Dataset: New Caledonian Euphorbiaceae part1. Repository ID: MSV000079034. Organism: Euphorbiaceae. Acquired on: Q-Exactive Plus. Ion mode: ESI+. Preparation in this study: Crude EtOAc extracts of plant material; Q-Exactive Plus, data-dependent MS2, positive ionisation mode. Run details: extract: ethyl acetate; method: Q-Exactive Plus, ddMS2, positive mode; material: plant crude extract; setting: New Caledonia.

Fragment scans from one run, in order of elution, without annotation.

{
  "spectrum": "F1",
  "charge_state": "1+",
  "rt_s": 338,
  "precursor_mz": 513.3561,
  "Mz": [63.9516,177.0885,245.1500,259.1673,261.1466,313.2152,329.2097,397.2716,398.2744,413.2665,481.3289,482.3323,495.3467,513.3558],
  "intensity": [0.10,0.08,0.05,0.04,0.04,0.05,0.04,0.32,0.07,0.04,0.24,0.08,0.04,1.00]
}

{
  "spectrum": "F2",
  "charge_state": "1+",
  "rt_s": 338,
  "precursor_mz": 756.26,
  "Mz": [163.0388,485.1257,491.1332,503.1327,504.1366,517.1472,518.1513,519.1249,520.1293,535.1597,536.1628,545.1417,561.1754,579.1856],
  "intensity": [0.36,0.36,0.37,0.87,0.42,0.70,0.36,0.74,0.38,1.00,0.52,0.46,0.60,0.55]
}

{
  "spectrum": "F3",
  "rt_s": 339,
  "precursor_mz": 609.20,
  "Mz": [135.0441,163.0388,167.0699,271.0235,361.0702,363.0854,381.0966,423.1071,441.1178,442.1206,453.1333,471.1452,531.1656,549.1781],
  "intensity": [0.08,0.14,0.06,0.15,0.07,0.18,0.33,0.29,1.00,0.18,0.08,0.09,0.14,0.08]
}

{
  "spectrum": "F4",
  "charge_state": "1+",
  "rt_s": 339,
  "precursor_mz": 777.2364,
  "Mz": [64.0388,161.0590,184.0734,251.0887,400.1133,549.1387,717.2153,777.2368],
  "intensity": [0.54,0.04,0.05,0.29,0.14,0.28,0.09,1.00]
}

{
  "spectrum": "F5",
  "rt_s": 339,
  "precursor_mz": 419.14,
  "Mz": [167.0702,168.0780,192.0781,299.1269,303.1228,330.1092,331.1172,335.1489,344.1251,345.1332,359.1491,369.1338,373.1288,377.1605],
  "intensity": [0.89,0.48,0.23,0.22,0.17,0.19,0.18,1.00,0.19,0.38,0.76,0.28,0.25,0.85]
}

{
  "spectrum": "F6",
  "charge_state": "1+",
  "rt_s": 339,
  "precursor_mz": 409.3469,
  "Mz": [95.0859,107.0858,109.1014,121.1013,133.1013,147.1168,149.1325,163.1481,175.1481,177.1638,187.1481,189.1636,203.1794,205.1587],
  "intensity": [0.71,0.49,0.39,0.57,0.28,0.29,0.54,0.40,0.39,0.74,0.33,0.30,1.00,0.72]
}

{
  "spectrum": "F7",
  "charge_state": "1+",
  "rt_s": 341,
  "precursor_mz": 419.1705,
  "Mz": [167.0705,168.0782,192.0783,299.1280,303.1219,330.1096,331.1179,335.1494,345.1337,355.1176,359.1495,369.1338,373.1289,377.1602],
  "intensity": [0.80,0.42,0.25,0.22,0.18,0.18,0.21,1.00,0.36,0.19,0.72,0.20,0.24,0.91]
}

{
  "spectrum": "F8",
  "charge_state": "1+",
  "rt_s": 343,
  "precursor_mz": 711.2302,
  "Mz": [179.0703,363.0863,423.1073,439.1014,471.1431,485.1570,503.1717,513.1542,531.1646,532.1678,545.1800,549.1750,591.1868,592.1874],
  "intensity": [0.35,0.26,1.00,0.47,0.23,0.34,0.31,0.37,0.87,0.21,0.33,0.43,0.89,0.22]
}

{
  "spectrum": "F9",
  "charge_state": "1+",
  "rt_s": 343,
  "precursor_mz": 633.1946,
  "Mz": [147.0444,177.0550,189.1635,191.0017,317.1783,318.1819,319.1855,335.1892,336.1932,337.1470,337.1950,469.3287,615.1833,633.1943],
  "intensity": [0.06,0.02,0.02,0.03,0.27,0.30,0.03,0.38,0.31,0.02,0.03,0.02,0.06,1.00]
}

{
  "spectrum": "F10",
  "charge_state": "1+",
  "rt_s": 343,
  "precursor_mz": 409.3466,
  "Mz": [95.0859,107.0858,109.1015,121.1014,133.1012,147.1168,149.1325,163.1481,175.1482,177.1638,187.1482,189.1638,203.1795,205.1588],
  "intensity": [0.69,0.51,0.40,0.52,0.30,0.28,0.59,0.37,0.35,0.74,0.29,0.36,1.00,0.55]
}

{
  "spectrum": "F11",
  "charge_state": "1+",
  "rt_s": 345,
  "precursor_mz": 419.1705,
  "Mz": [167.0703,168.0781,192.0780,299.1276,327.1227,330.1107,331.1173,335.1490,345.1329,354.1098,359.1490,369.1331,373.1279,377.1594],
  "intensity": [0.89,0.47,0.23,0.20,0.21,0.21,0.18,1.00,0.37,0.20,0.81,0.27,0.25,0.91]
}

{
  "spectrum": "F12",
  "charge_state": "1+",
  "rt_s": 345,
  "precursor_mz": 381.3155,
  "Mz": [71.0498,81.0704,85.0653,95.0860,107.0858,109.1014,119.0859,121.1014,133.1013,135.1168,147.1168,159.1167,201.1638,381.3149],
  "intensity": [1.00,0.30,0.53,0.51,0.33,0.33,0.25,0.28,0.22,0.20,0.20,0.23,0.41,0.34]
}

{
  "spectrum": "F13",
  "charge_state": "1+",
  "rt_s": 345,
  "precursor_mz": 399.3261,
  "Mz": [69.0705,71.0498,81.0705,95.0860,107.0859,109.1015,119.0858,121.1013,123.1170,133.1014,135.1168,147.1170,149.1326,161.1324],
  "intensity": [0.31,0.42,0.50,1.00,0.62,0.80,0.46,0.63,0.39,0.46,0.55,0.44,0.43,0.59]
}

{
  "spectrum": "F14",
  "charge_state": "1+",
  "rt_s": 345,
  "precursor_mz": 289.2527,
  "Mz": [81.0704,95.0859,109.1013,135.1169,137.1324,139.1117,149.1324,151.1481,153.1273,161.1322,175.1480,215.1795,271.2418,289.2523],
  "intensity": [0.22,0.37,0.16,0.13,0.12,0.60,0.12,0.20,1.00,0.11,0.10,0.10,0.42,0.44]
}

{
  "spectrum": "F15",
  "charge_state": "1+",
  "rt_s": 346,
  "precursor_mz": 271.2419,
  "Mz": [81.0703,95.0858,105.0701,107.0858,109.1014,119.0856,137.1324,149.1324,161.1323,175.1481,189.1636,201.1636,215.1794,271.2417],
  "intensity": [0.44,0.45,0.86,0.30,0.35,0.46,0.48,0.32,0.38,0.28,0.26,0.30,0.35,1.00]
}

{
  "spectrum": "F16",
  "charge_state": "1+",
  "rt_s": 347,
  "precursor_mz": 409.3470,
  "Mz": [81.0704,95.0859,107.0858,109.1014,121.1013,133.1012,147.1168,149.1324,163.1480,175.1481,177.1637,189.1637,203.1793,205.1587],
  "intensity": [0.29,0.70,0.55,0.45,0.53,0.30,0.29,0.59,0.39,0.41,0.73,0.30,1.00,0.58]
}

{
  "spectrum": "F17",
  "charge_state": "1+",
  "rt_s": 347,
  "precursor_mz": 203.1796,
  "Mz": [69.0705,81.0704,93.0703,95.0859,105.0701,107.0858,109.1014,119.0857,121.1013,133.1012,147.1168,161.1324,175.1481,203.1794],
  "intensity": [0.13,0.25,0.11,0.55,0.44,0.27,0.38,0.35,0.24,0.47,0.93,0.24,0.13,1.00]
}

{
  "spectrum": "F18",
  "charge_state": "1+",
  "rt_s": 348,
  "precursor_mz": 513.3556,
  "Mz": [63.9982,177.0885,245.1507,261.1460,313.2132,329.2089,343.2251,397.2714,398.2731,413.2665,481.3284,482.3318,495.3458,513.3552],
  "intensity": [0.12,0.04,0.04,0.05,0.08,0.10,0.04,0.21,0.04,0.11,0.26,0.06,0.06,1.00]
}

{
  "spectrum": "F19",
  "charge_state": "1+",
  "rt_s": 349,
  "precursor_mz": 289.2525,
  "Mz": [63.9144,81.0704,95.0860,109.1015,135.1170,137.1325,139.1118,149.1324,151.1482,153.1274,163.1481,175.1481,271.2419,289.2524],
  "intensity": [0.12,0.23,0.36,0.17,0.13,0.12,0.59,0.11,0.18,1.00,0.11,0.11,0.44,0.48]
}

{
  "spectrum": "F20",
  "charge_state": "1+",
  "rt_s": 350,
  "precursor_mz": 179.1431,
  "Mz": [55.0550,67.0549,79.0548,81.0704,83.0497,91.0547,93.0704,95.0860,97.0652,105.0703,119.0858,133.1013,161.1326,179.1431],
  "intensity": [0.23,0.81,0.58,1.00,0.35,0.47,0.44,0.91,0.41,0.25,0.44,0.31,0.25,0.80]
}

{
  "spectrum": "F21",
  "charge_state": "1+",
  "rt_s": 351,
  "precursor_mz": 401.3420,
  "Mz": [81.0705,93.0703,95.0859,107.0859,109.1014,111.0807,119.0857,121.1014,123.1170,133.1013,135.1169,147.1169,161.1325,203.1796],
  "intensity": [0.45,0.30,1.00,0.58,0.79,0.78,0.65,0.63,0.39,0.38,0.47,0.49,0.47,0.32]
}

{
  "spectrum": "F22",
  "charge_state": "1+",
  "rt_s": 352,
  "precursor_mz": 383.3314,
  "Mz": [81.0704,85.0654,95.0860,107.0860,109.1016,111.0808,119.0858,121.1015,123.1171,135.1170,147.1170,161.1326,165.1276,383.3315],
  "intensity": [0.54,0.36,1.00,0.61,0.70,0.71,0.46,0.47,0.34,0.50,0.39,0.34,0.47,0.49]
}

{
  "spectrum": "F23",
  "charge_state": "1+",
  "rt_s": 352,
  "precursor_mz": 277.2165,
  "Mz": [67.0549,69.0706,71.0862,79.0548,81.0704,93.0704,95.0860,105.0703,107.0859,119.0859,121.1014,135.1170,147.1170,149.1326],
  "intensity": [0.26,0.18,0.17,0.47,0.42,1.00,0.31,0.19,0.65,0.17,0.42,0.44,0.17,0.21]
}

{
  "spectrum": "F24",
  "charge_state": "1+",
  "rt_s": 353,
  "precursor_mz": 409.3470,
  "Mz": [81.0704,95.0860,107.0859,109.1015,121.1014,133.1013,135.1169,149.1325,175.1483,177.1639,187.1482,189.1638,203.1797,205.1588],
  "intensity": [0.26,0.78,1.00,0.49,0.48,0.26,0.26,0.30,0.35,0.74,0.34,0.24,0.35,0.79]
}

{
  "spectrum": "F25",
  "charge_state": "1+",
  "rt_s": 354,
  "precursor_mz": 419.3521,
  "Mz": [81.0704,93.0703,95.0860,107.0859,109.1015,111.0807,119.0858,121.1015,123.1170,133.1012,135.1169,147.1169,161.1324,203.1796],
  "intensity": [0.51,0.32,1.00,0.68,0.92,0.77,0.71,0.82,0.33,0.55,0.53,0.46,0.47,0.38]
}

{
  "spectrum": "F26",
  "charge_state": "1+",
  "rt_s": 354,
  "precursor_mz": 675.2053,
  "Mz": [109.8533,133.0649,140.8196,161.0596,162.0630,199.1121,201.8255,230.2335,445.0850,505.1108,506.1143,615.1837,675.2047],
  "intensity": [0.01,0.01,0.01,0.22,0.01,0.01,0.01,0.01,0.01,0.17,0.02,0.03,1.00]
}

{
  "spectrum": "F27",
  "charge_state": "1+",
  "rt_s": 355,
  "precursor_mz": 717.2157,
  "Mz": [175.0724,235.0938,251.0674,310.0817,311.0887,370.1024,371.1053,505.1122,582.1508,597.1725,657.1911,717.2149],
  "intensity": [0.01,0.03,0.04,0.04,0.04,1.00,0.11,0.02,0.01,0.04,0.07,0.30]
}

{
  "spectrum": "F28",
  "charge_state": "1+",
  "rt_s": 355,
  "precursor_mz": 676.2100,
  "Mz": [133.0650,161.0596,162.0635,215.1071,395.8835,451.4037,463.1017,466.4367,505.1106,506.1148,507.1208,615.1820,616.1866,676.2084],
  "intensity": [0.04,0.40,0.05,0.03,0.01,0.01,0.01,0.01,0.35,0.16,0.01,0.06,0.04,1.00]
}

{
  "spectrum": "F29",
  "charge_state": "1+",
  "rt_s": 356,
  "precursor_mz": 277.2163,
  "Mz": [67.0548,69.0704,79.0547,81.0340,81.0703,93.0702,95.0495,95.0858,105.0701,107.0857,121.1013,133.1012,151.1116,277.2159],
  "intensity": [0.72,0.67,0.58,0.63,0.71,1.00,0.61,0.44,0.33,0.63,0.36,0.35,0.38,0.47]
}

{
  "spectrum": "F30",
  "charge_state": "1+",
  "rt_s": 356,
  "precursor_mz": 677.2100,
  "Mz": [63.9570,63.9607,133.0650,161.0595,162.0628,177.0549,215.1065,505.1099,506.1146,507.1160,515.3181,616.1875,617.1857,677.2068],
  "intensity": [0.07,0.09,0.06,0.61,0.26,0.06,0.02,0.14,0.30,0.15,0.20,0.07,0.02,1.00]
}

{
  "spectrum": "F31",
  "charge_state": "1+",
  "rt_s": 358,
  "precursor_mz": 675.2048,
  "Mz": [64.0945,133.0654,147.0802,161.0596,162.0632,171.1166,463.2084,472.7903,505.1050,549.9984,550.4127,615.1835,619.3138,675.2050],
  "intensity": [0.11,0.01,0.01,0.21,0.01,0.01,0.01,0.01,0.01,0.01,0.01,0.05,0.01,1.00]
}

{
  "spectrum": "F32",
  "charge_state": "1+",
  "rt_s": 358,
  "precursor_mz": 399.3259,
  "Mz": [71.0497,81.0704,85.0653,93.0703,95.0859,97.0653,107.0858,109.1014,119.0856,121.1014,133.1013,135.1169,147.1167,161.1324],
  "intensity": [0.93,0.55,0.60,0.42,1.00,0.45,0.77,0.98,0.51,0.79,0.62,0.60,0.57,0.58]
}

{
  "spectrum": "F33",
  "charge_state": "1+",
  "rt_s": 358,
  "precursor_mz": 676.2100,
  "Mz": [93.0706,107.0870,133.0652,161.0597,162.0628,171.1170,215.1065,477.1190,505.1064,515.3207,615.1818,616.1886,640.6234,676.2086],
  "intensity": [0.01,0.01,0.04,0.48,0.06,0.03,0.01,0.01,0.03,0.03,0.07,0.04,0.01,1.00]
}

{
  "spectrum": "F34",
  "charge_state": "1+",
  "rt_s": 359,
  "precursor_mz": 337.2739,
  "Mz": [55.0549,57.0342,57.0706,67.0548,69.0705,81.0704,83.0860,95.0860,97.1016,107.0859,109.1015,111.1171,121.1014,123.1169],
  "intensity": [0.36,0.65,0.30,0.29,1.00,0.62,0.80,0.78,0.73,0.29,0.62,0.28,0.26,0.26]
}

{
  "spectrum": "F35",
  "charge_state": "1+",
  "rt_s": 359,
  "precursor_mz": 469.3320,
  "Mz": [95.0860,107.0859,109.1016,119.0858,121.1016,133.1014,161.1328,163.1484,175.1483,177.1640,189.1639,195.1385,203.1431,217.1589],
  "intensity": [0.18,0.23,0.18,0.39,0.14,0.16,0.15,0.19,1.00,0.13,0.97,0.21,0.26,0.22]
}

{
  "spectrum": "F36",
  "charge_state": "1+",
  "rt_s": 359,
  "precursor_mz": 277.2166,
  "Mz": [67.0548,69.0704,79.0547,81.0339,81.0703,91.0546,93.0702,95.0494,95.0859,107.0857,109.1014,121.1012,133.1011,277.2159],
  "intensity": [0.70,0.55,0.54,0.40,0.78,0.31,1.00,0.40,0.52,0.52,0.32,0.34,0.33,0.37]
}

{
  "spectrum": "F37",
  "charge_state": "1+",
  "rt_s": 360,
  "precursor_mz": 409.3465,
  "Mz": [81.0704,95.0859,107.0858,109.1013,119.0856,121.1013,147.1167,149.1324,163.1479,175.1480,177.1636,187.1480,189.1637,203.1794],
  "intensity": [0.48,0.97,0.52,0.53,0.37,0.47,0.35,0.69,0.63,1.00,0.39,0.52,0.66,0.39]
}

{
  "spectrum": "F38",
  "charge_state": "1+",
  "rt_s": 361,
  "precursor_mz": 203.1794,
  "Mz": [69.0705,81.0704,93.0702,95.0859,105.0701,107.0858,109.1014,119.0857,121.1013,133.1012,147.1167,161.1325,175.1484,203.1794],
  "intensity": [0.16,0.34,0.15,0.66,0.37,0.30,0.65,0.46,0.25,0.57,0.84,0.28,0.11,1.00]
}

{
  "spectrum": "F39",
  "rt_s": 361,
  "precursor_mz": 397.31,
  "Mz": [81.0704,95.0859,107.0857,109.1014,119.0857,121.1013,147.1167,149.1324,161.1324,163.1481,175.1483,189.1637,203.1794,215.1795],
  "intensity": [0.39,0.62,0.44,0.32,0.38,0.33,0.32,0.93,1.00,0.35,0.33,0.57,0.58,0.30]
}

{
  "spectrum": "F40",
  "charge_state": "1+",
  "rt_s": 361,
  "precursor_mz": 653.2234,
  "Mz": [179.0702,271.0236,363.0861,381.0964,423.1071,424.1107,455.1489,473.1597,477.1180,483.1378,515.1699,533.1806,534.1844,575.1905],
  "intensity": [0.34,0.14,0.32,0.30,1.00,0.17,0.18,0.35,0.19,0.14,0.52,0.59,0.13,0.20]
}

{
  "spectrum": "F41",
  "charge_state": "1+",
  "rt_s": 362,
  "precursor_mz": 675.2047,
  "Mz": [53.9214,56.9243,161.0596,231.9206,243.1451,275.3022,505.1109,505.1808,506.1167,568.1709,615.1830,616.1877,675.2043],
  "intensity": [0.01,0.01,0.07,0.01,0.01,0.01,0.22,0.01,0.04,0.01,0.04,0.01,1.00]
}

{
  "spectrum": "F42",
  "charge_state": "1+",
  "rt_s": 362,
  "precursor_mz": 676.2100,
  "Mz": [77.9084,161.0596,162.0628,175.8757,178.0832,191.8596,235.0950,505.0351,505.1104,506.1137,507.1174,615.1868,616.1895,676.2084],
  "intensity": [0.01,0.15,0.01,0.01,0.01,0.01,0.03,0.01,0.41,0.17,0.01,0.07,0.04,1.00]
}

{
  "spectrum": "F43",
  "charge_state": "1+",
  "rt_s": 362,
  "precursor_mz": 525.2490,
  "Mz": [71.0861,311.0910,381.1693,391.1537,407.1451,409.1645,410.1675,437.1591,481.2585,482.2622,489.2268,490.2314,507.2377,508.2409],
  "intensity": [0.08,0.18,0.06,0.06,0.05,1.00,0.19,0.14,0.29,0.08,0.31,0.07,0.58,0.16]
}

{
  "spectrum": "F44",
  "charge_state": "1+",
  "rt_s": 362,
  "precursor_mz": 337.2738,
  "Mz": [55.0549,57.0342,57.0706,67.0547,69.0705,81.0704,83.0860,93.0701,95.0859,97.1016,107.0856,109.1016,121.1015,123.1170],
  "intensity": [0.45,0.53,0.32,0.25,1.00,0.61,0.89,0.34,0.70,0.70,0.32,0.47,0.33,0.32]
}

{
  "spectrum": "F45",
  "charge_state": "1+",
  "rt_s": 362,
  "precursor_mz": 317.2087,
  "Mz": [55.0549,56.9654,60.0450,67.0547,81.0703,95.0859,109.1014,133.1009,135.1166,147.1169,196.9737,216.1535,225.1580,317.2088],
  "intensity": [0.05,0.04,0.08,0.05,0.05,0.08,0.06,0.05,0.06,0.05,0.06,0.08,0.05,1.00]
}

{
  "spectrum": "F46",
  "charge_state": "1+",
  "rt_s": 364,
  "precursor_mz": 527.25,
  "Mz": [71.0861,311.0910,312.0945,392.1566,409.1637,410.1679,411.1706,438.1625,482.2619,483.2649,490.2305,491.2330,508.2412,509.2441],
  "intensity": [0.08,0.10,0.17,0.08,0.29,1.00,0.29,0.15,0.34,0.12,0.36,0.12,0.66,0.25]
}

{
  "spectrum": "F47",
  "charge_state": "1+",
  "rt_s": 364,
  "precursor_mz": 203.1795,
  "Mz": [81.0704,93.0703,95.0859,105.0702,107.0858,109.1014,119.0856,121.1013,123.1169,133.1012,147.1168,161.1324,175.1481,203.1794],
  "intensity": [0.42,0.21,0.71,0.25,0.50,0.66,0.22,0.17,0.13,0.23,0.61,0.19,0.12,1.00]
}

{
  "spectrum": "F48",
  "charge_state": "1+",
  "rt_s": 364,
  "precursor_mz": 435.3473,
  "Mz": [81.0704,93.0702,95.0859,107.0858,109.1014,111.0807,119.0857,121.1013,123.1169,133.1012,135.1167,147.1167,161.1323,203.1795],
  "intensity": [0.48,0.35,1.00,0.58,0.70,0.66,0.73,0.71,0.31,0.48,0.44,0.47,0.52,0.36]
}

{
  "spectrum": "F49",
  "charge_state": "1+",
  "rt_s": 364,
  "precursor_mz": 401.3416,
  "Mz": [81.0704,95.0859,107.0858,109.1014,111.0806,119.0857,121.1013,123.1169,133.1012,135.1168,147.1167,161.1324,203.1795,283.2636],
  "intensity": [0.50,1.00,0.58,0.77,0.78,0.61,0.56,0.30,0.41,0.40,0.42,0.40,0.31,0.34]
}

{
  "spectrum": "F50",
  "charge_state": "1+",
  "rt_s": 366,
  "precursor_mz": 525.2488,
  "Mz": [71.0860,311.0911,381.1696,391.1530,407.1448,409.1645,410.1676,437.1591,481.2585,482.2631,489.2269,490.2339,507.2376,508.2426],
  "intensity": [0.06,0.18,0.06,0.07,0.05,1.00,0.22,0.14,0.27,0.08,0.32,0.06,0.59,0.14]
}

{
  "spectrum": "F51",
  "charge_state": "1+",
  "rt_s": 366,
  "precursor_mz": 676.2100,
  "Mz": [161.0601,235.0943,505.1086,506.1103,615.1842,616.1871,617.1917,676.2079],
  "intensity": [0.03,0.02,0.08,0.04,0.09,0.07,0.01,1.00]
}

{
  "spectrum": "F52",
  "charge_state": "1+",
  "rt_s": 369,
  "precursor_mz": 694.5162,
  "Mz": [95.0859,165.0548,189.1637,203.1793,208.1445,209.1479,238.1551,437.1242,455.1434,487.1751,515.1709,533.1827,575.1918,694.5154],
  "intensity": [0.05,0.05,0.11,0.05,1.00,0.07,0.15,0.06,0.05,0.06,0.16,0.06,0.14,0.97]
}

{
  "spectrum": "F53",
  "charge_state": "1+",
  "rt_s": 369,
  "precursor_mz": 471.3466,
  "Mz": [95.0859,107.0859,109.1015,119.0857,121.1014,133.1012,147.1168,159.1167,161.1325,173.1324,187.1482,189.1639,229.1951,230.1990],
  "intensity": [0.24,0.19,0.19,0.17,0.23,0.16,0.12,0.16,0.12,0.14,0.24,0.16,1.00,0.14]
}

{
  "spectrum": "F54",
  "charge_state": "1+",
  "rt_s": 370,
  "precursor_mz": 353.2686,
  "Mz": [57.0342,57.0706,67.0549,69.0705,71.0861,81.0704,83.0859,93.0703,95.0859,107.0858,109.1015,121.1014,123.1168,141.1273],
  "intensity": [0.16,0.97,0.31,0.14,1.00,0.68,0.10,0.17,0.26,0.14,0.14,0.13,0.20,0.29]
}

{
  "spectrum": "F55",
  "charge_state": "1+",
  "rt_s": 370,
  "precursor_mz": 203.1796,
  "Mz": [81.0704,93.0703,95.0859,105.0701,107.0858,109.1014,119.0857,121.1013,123.1169,133.1012,147.1168,161.1324,175.1481,203.1794],
  "intensity": [0.20,0.14,0.56,0.25,0.32,0.43,0.21,0.18,0.08,0.30,0.50,0.22,0.10,1.00]
}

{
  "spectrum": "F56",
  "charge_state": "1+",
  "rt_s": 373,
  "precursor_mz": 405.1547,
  "Mz": [81.0704,95.0859,153.0544,192.0780,312.0992,313.1064,330.1093,340.0943,345.1331,346.1372,363.1440,372.1208,387.1437,388.1470],
  "intensity": [0.16,0.21,0.14,0.31,0.20,0.20,0.15,0.32,0.99,0.16,0.29,0.19,1.00,0.17]
}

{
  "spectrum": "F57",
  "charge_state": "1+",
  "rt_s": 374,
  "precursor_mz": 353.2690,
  "Mz": [57.0342,67.0548,69.0705,81.0704,83.0861,93.0703,95.0859,107.0858,109.1014,121.1014,123.0806,135.1169,163.1116,181.1223],
  "intensity": [0.78,0.50,0.43,1.00,0.56,0.54,0.96,0.49,0.49,0.50,0.43,0.73,0.48,0.70]
}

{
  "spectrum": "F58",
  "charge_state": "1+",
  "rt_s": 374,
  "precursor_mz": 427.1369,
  "Mz": [67.0548,69.0706,81.0704,95.0859,107.0858,109.1014,119.0857,121.1012,133.1011,137.1325,147.1168,217.0468,232.0706,427.1371],
  "intensity": [0.21,0.27,0.34,0.64,0.35,0.40,0.21,0.36,0.22,0.19,0.21,0.27,1.00,0.21]
}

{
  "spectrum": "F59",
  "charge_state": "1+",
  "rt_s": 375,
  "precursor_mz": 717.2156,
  "Mz": [60.0563,145.1017,234.0846,317.9212,334.1834,370.1020,404.9296,519.1269,520.1321,533.5579,629.1985,657.1941,658.1964,717.2148],
  "intensity": [0.03,0.01,0.02,0.01,0.01,0.02,0.02,0.72,0.12,0.01,0.02,0.14,0.02,1.00]
}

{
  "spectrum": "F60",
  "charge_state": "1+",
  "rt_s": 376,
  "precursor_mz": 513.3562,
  "Mz": [63.9524,177.0886,245.1522,261.1465,313.2130,329.2085,330.2136,343.2241,397.2727,413.2659,481.3291,482.3315,495.3442,513.3554],
  "intensity": [0.12,0.09,0.03,0.05,0.08,0.17,0.03,0.05,0.13,0.03,0.33,0.09,0.09,1.00]
}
